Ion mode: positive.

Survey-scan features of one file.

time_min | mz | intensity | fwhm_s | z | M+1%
4.29 | 597.355 | 1.8e2 | 2 | - | -
4.29 | 596.673 | 1.6e2 | 4 | - | -
4.34 | 480.186 | 1.1e3 | 3 | 1 | 29
4.36 | 158.962 | 9.2e1 | 6 | - | -
4.38 | 179.066 | 1.6e2 | 3 | - | -
4.38 | 197.076 | 9.8e1 | 3 | - | -
4.39 | 758.133 | 3.7e3 | 3 | 1 | 33
4.39 | 565.109 | 3.9e2 | 3 | - | -
4.41 | 787.133 | 7.3e3 | 3 | 1 | 36
4.42 | 626.128 | 5.4e3 | 3 | 1 | 35
4.42 | 482.203 | 8.4e2 | 3 | 1 | 27
4.42 | 463.091 | 3.1e2 | 3 | - | -
4.42 | 628.431 | 1.4e2 | 4 | - | -
4.42 | 819.120 | 1.0e2 | 4 | - | -
4.42 | 1302.130 | 9.2e1 | 3 | 1 | 93
4.43 | 679.041 | 1.4e2 | 3 | 1 | 24
4.43 | 678.026 | 1.4e2 | 4 | - | -
4.46 | 480.187 | 9.1e2 | 3 | 1 | 28
4.48 | 579.123 | 1.4e2 | 5 | - | -
4.50 | 482.203 | 6.1e2 | 3 | 1 | 28
4.51 | 771.152 | 1.3e2 | 5 | 1 | 48
4.52 | 683.085 | 1.4e3 | 3 | 1 | 33
4.52 | 653.083 | 1.5e2 | 3 | - | -
4.55 | 279.159 | 1.4e2 | 3 | - | -
4.56 | 433.081 | 7.6e2 | 3 | 1 | 26
4.57 | 757.133 | 1.7e2 | 4 | - | -
4.59 | 787.136 | 2.0e2 | 3 | 1 | 34
4.64 | 577.107 | 9.6e1 | 6 | 1 | 34
4.65 | 503.151 | 1.3e3 | 3 | 1 | 34
4.65 | 311.109 | 3.8e2 | 3 | - | -
4.65 | 341.121 | 3.3e2 | 3 | - | -
4.65 | 323.110 | 2.6e2 | 3 | 1 | 19
4.65 | 669.109 | 1.8e2 | 3 | - | -
4.65 | 358.121 | 1.1e2 | 2 | - | -
4.66 | 757.130 | 7.1e2 | 3 | 1 | 36
4.66 | 593.101 | 3.0e2 | 4 | 1 | 30
4.68 | 787.137 | 2.7e2 | 4 | 1 | 38
4.68 | 147.042 | 3.8e2 | 3 | - | -
4.68 | 165.050 | 9.2e1 | 3 | - | -
4.69 | 331.136 | 2.2e2 | 2 | - | -
